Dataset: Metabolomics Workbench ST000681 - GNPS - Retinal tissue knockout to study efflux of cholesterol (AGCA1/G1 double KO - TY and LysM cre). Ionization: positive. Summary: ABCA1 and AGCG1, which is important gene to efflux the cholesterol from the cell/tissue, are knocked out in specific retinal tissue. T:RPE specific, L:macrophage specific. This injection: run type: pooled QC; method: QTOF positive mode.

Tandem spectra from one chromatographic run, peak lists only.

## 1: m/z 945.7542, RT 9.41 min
285.2214 / 1
577.5172 / 4
595.4703 / 1
597.4846 / 1
599.5010 / 2
601.5201 / 2
603.5363 / 2
615.4958 / 6
617.5137 / 3
623.5009 / 1
843.6516 / 1
879.7444 / 10
897.7535 / 8
910.7969 / 2
914.6873 / 2
914.7763 / 23
942.7333 / 1
945.7542 / 100

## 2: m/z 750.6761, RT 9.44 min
88.1124 / 8
451.3766 / 2
477.3943 / 4
479.4062 / 2
493.4242 / 2
521.4569 / 2
549.4865 / 10
685.5562 / 5
717.6010 / 100
721.4830 / 13
721.6234 / 41

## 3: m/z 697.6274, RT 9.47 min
59.0622 / 6
147.1180 / 3
161.1300 / 2
259.2462 / 2
271.2284 / 8
369.3518 / 100
439.3743 / 3
639.5784 / 6
656.6011 / 16
697.6195 / 20

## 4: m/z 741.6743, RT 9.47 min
271.2246 / 3
369.3501 / 73
370.3710 / 2
439.3729 / 3
439.3975 / 2
440.3805 / 5
441.3860 / 10
442.3872 / 6
465.3995 / 2
466.3979 / 4
467.3987 / 8
468.4041 / 8
469.4136 / 3
470.4149 / 2
494.4240 / 3
495.4272 / 4
495.4509 / 2
496.4372 / 5
497.4677 / 2
521.4494 / 2
522.4587 / 5
523.4548 / 6
523.4756 / 3
524.4592 / 11
550.4930 / 3
551.4981 / 5
552.4984 / 4
579.5176 / 2
580.5295 / 6
582.5359 / 2
639.5595 / 3
656.4606 / 2
656.5949 / 13
697.6236 / 29
741.6669 / 100

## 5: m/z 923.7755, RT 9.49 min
279.2307 / 2
571.4756 / 4
575.5096 / 7
577.5226 / 37
591.4994 / 43
593.5174 / 8
595.4776 / 5
597.4889 / 3
603.5351 / 10
617.5157 / 49
869.7013 / 12
873.7457 / 17
890.6681 / 3
890.7802 / 93
923.7685 / 100

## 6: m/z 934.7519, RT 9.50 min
337.2757 / 3
577.5211 / 10
591.5005 / 10
603.5270 / 2
613.4843 / 5
617.5159 / 13
623.5056 / 36
625.5146 / 16
869.7017 / 2
873.7586 / 6
890.7027 / 8
890.7811 / 35
917.7288 / 12
923.7726 / 100

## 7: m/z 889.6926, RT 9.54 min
519.4435 / 8
543.4413 / 12
545.4538 / 18
547.4707 / 13
569.4557 / 3
577.5156 / 2
578.5226 / 4
595.4739 / 10
597.4903 / 5
599.5020 / 9
616.5040 / 3
623.5039 / 2
823.6863 / 13
840.7101 / 100
872.7423 / 5
889.6935 / 90

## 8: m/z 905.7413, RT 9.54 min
59.0625 / 3
543.4417 / 2
545.4537 / 2
547.4736 / 3
577.5219 / 3
578.5172 / 4
616.4954 / 3
823.6755 / 4
840.7050 / 32
872.7382 / 6
889.6920 / 100
889.8796 / 3

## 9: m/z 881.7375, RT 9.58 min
59.0622 / 9
521.4534 / 2
523.4727 / 55
547.4788 / 3
549.4876 / 8
561.4566 / 4
575.5077 / 15
577.5220 / 15
603.5391 / 9
795.6520 / 100
796.6619 / 7
805.6432 / 27
805.7080 / 16
817.7057 / 11
834.6010 / 6
834.7261 / 95
881.7416 / 98

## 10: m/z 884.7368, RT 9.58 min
523.4747 / 21
549.4869 / 3
573.4888 / 9
575.5062 / 18
577.5209 / 12
597.4924 / 2
599.5077 / 5
600.5076 / 4
601.5223 / 4
603.5428 / 4
795.6503 / 66
796.6547 / 9
805.6485 / 14
805.7081 / 14
817.6859 / 4
834.5887 / 2
834.6216 / 3
834.6664 / 8
834.7249 / 46
867.7042 / 6
881.6421 / 7
881.7388 / 100

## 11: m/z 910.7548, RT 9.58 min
88.1128 / 1
337.2750 / 1
339.2917 / 1
523.4726 / 4
549.4940 / 1
573.4910 / 4
575.5054 / 12
577.5226 / 4
597.4850 / 2
599.5048 / 32
600.4985 / 1
601.5206 / 30
603.5393 / 2
611.4709 / 2
613.4801 / 2
623.5040 / 4
625.5142 / 2
795.6511 / 13
796.6505 / 2
805.6340 / 2
805.7020 / 3
817.6971 / 1
834.7254 / 16
834.8022 / 1
867.7134 / 4
875.7122 / 2
881.6309 / 2
881.7420 / 24
884.6677 / 2
884.6968 / 2
884.7697 / 37
893.7293 / 15
910.7574 / 100

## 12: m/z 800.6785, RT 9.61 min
239.2364 / 2
261.2195 / 6
263.2372 / 4
285.2440 / 2
313.2727 / 3
317.2442 / 2
337.2720 / 3
467.4124 / 3
489.3955 / 4
491.4110 / 58
493.4265 / 91
495.4425 / 68
501.3917 / 4
517.4278 / 70
519.4420 / 32
521.4583 / 9
527.4053 / 4
545.4580 / 45
547.4734 / 18
549.4827 / 3
573.4888 / 70
575.5053 / 45
577.5206 / 14
601.5187 / 50
603.5386 / 9
755.6518 / 6
773.6739 / 14
790.6965 / 100
800.6826 / 52

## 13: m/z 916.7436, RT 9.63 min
571.4717 / 6
595.4731 / 5
597.4862 / 8
599.4994 / 2
601.5177 / 5
603.5344 / 4
615.4989 / 3
617.5131 / 9
619.5295 / 4
621.4893 / 4
623.5006 / 2
645.4806 / 1
849.6965 / 1
866.7257 / 9
871.6814 / 57
881.7595 / 6
899.7543 / 11
916.7478 / 100

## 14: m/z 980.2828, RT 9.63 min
239.0933 / 2
281.0504 / 1
299.0613 / 5
355.0694 / 6
359.0290 / 2
429.0887 / 9
503.1069 / 8
571.4715 / 5
595.4720 / 4
597.4865 / 7
601.5229 / 4
603.5358 / 4
615.4954 / 2
617.5156 / 9
619.4740 / 2
619.5316 / 4
621.4897 / 4
623.5073 / 2
866.7245 / 2
871.6799 / 10
881.7640 / 4
899.7421 / 8
916.7479 / 65
963.2529 / 1
980.2819 / 100

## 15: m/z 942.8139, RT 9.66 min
285.2201 / 3
597.4891 / 22
602.5237 / 2
603.5357 / 3
604.5421 / 3
605.5526 / 10
621.4858 / 2
623.5078 / 7
625.5223 / 3
645.4894 / 5
647.5068 / 6
897.7012 / 17
901.7720 / 5
907.7810 / 23
913.6729 / 12
921.7239 / 100
925.7359 / 8

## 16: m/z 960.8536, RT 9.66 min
597.4916 / 24
605.5543 / 8
621.4983 / 3
623.5076 / 6
625.5272 / 3
645.4937 / 5
647.5051 / 6
897.7026 / 3
907.7817 / 16
921.7214 / 28
925.7460 / 6
942.7612 / 100

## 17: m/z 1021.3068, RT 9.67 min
597.4937 / 14
605.5557 / 6
621.4893 / 3
623.5026 / 4
645.4915 / 3
647.5006 / 5
649.5197 / 3
907.7747 / 14
921.7252 / 24
925.7303 / 5
942.7560 / 100
960.6944 / 2
960.7831 / 11
960.8441 / 23
1021.3172 / 17

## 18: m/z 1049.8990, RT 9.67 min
184.0727 / 17
597.4891 / 6
605.5514 / 2
623.5014 / 2
645.4918 / 1
647.5111 / 3
649.5227 / 1
907.7762 / 7
921.7220 / 10
925.7286 / 1
925.7612 / 2
942.7576 / 55
960.8366 / 22
1021.3177 / 16
1021.7281 / 6
1049.9034 / 100

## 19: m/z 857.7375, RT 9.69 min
59.0626 / 10
261.2207 / 3
263.2352 / 2
317.2485 / 1
337.2740 / 1
519.4448 / 2
543.4441 / 5
545.4586 / 51
547.4750 / 45
571.4748 / 14
573.4878 / 5
597.4896 / 35
599.5033 / 18
601.5168 / 1
625.5154 / 2
807.6932 / 4
825.6945 / 18
842.7282 / 31
857.7380 / 100

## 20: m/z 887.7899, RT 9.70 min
549.4894 / 6
551.5030 / 6
574.4911 / 2
575.5050 / 54
576.5084 / 100
577.5184 / 8
578.5214 / 11
602.5219 / 2
604.5405 / 2
614.4863 / 4
843.7095 / 2
852.7198 / 3
857.7332 / 7
860.7246 / 22
870.7306 / 35

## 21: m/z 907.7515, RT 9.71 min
59.0625 / 4
575.5042 / 41
576.5093 / 77
577.5198 / 5
578.5252 / 8
604.5383 / 2
605.5528 / 2
614.4884 / 3
822.6682 / 3
847.6778 / 3
852.7153 / 2
870.7307 / 20
887.6300 / 2
887.7571 / 86
907.7614 / 100

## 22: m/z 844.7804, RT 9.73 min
261.2209 / 7
262.2247 / 5
467.4120 / 15
493.4266 / 12
495.4401 / 8
521.4576 / 24
523.4728 / 8
544.4432 / 7
545.4553 / 26
546.4605 / 54
547.4667 / 79
548.4766 / 66
549.4828 / 91
551.5024 / 18
571.4661 / 8
572.4766 / 14
573.4821 / 21
574.4930 / 5
575.4949 / 9
577.5184 / 9
597.4828 / 10
598.4935 / 43
599.4984 / 64
600.5074 / 13
601.5114 / 19
602.5291 / 5
603.5301 / 5
766.6968 / 9
809.7007 / 14
810.5769 / 7
810.6854 / 98
827.7071 / 100
842.0385 / 8

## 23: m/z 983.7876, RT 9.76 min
59.0619 / 7
88.1126 / 4
575.5062 / 15
577.5197 / 7
601.5189 / 2
625.5242 / 9
651.5351 / 2
652.5380 / 5
685.4293 / 4
685.5604 / 2
847.6721 / 4
869.7257 / 6
886.7508 / 35
898.7015 / 9
903.6301 / 2
919.7415 / 3
923.6892 / 3
923.7275 / 3
927.6989 / 3
927.7833 / 39
936.7632 / 45
946.7394 / 2
963.6910 / 76
963.7977 / 100

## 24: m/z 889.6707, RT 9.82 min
88.1127 / 9
521.4600 / 2
533.4547 / 5
535.4771 / 5
545.4581 / 2
547.4717 / 3
559.4717 / 4
571.4709 / 2
573.4902 / 5
601.5193 / 8
602.5216 / 9
813.7028 / 3
818.7198 / 5
830.7290 / 50
835.7048 / 100
889.6757 / 61

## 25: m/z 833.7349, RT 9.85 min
59.0625 / 12
453.3965 / 1
467.4107 / 4
481.4270 / 19
495.4419 / 15
509.4576 / 14
523.4764 / 3
537.4890 / 14
551.5077 / 2
565.5220 / 3
754.6964 / 41
833.7382 / 100

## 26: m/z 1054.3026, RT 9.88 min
221.0845 / 1
225.0429 / 1
239.0948 / 2
281.0511 / 1
295.1042 / 1
299.0619 / 4
355.0709 / 12
359.0293 / 2
369.1234 / 1
373.0819 / 1
415.0379 / 1
429.0905 / 7
503.1086 / 6
577.1237 / 2
623.5008 / 3
647.5092 / 2
649.5230 / 2
906.7644 / 1
951.7564 / 1
964.8358 / 2
968.7778 / 22
1037.2749 / 3
1050.9351 / 1
1054.3036 / 100

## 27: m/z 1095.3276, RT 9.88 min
59.0624 / 3
239.0956 / 2
299.0627 / 5
355.0708 / 11
359.0310 / 2
429.0903 / 7
503.1096 / 5
968.7844 / 3
1037.2775 / 3
1054.3047 / 100
1095.3285 / 48

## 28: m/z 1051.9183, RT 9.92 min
184.0723 / 10
337.2733 / 6
339.2896 / 2
597.4913 / 3
599.5054 / 24
623.5052 / 42
625.5134 / 14
645.4911 / 4
647.5057 / 13
649.5206 / 4
927.7487 / 12
944.7756 / 100
1051.9163 / 62

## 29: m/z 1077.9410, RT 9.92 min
184.0723 / 23
599.5064 / 5
623.5059 / 8
625.5165 / 3
647.5060 / 2
795.6841 / 3
927.7515 / 4
944.7714 / 34
1051.7384 / 2
1051.9172 / 71
1077.9314 / 100

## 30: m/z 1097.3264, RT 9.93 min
184.0723 / 9
623.5066 / 2
795.6779 / 3
944.7784 / 12
1051.9166 / 30
1077.9294 / 100
1097.3242 / 11
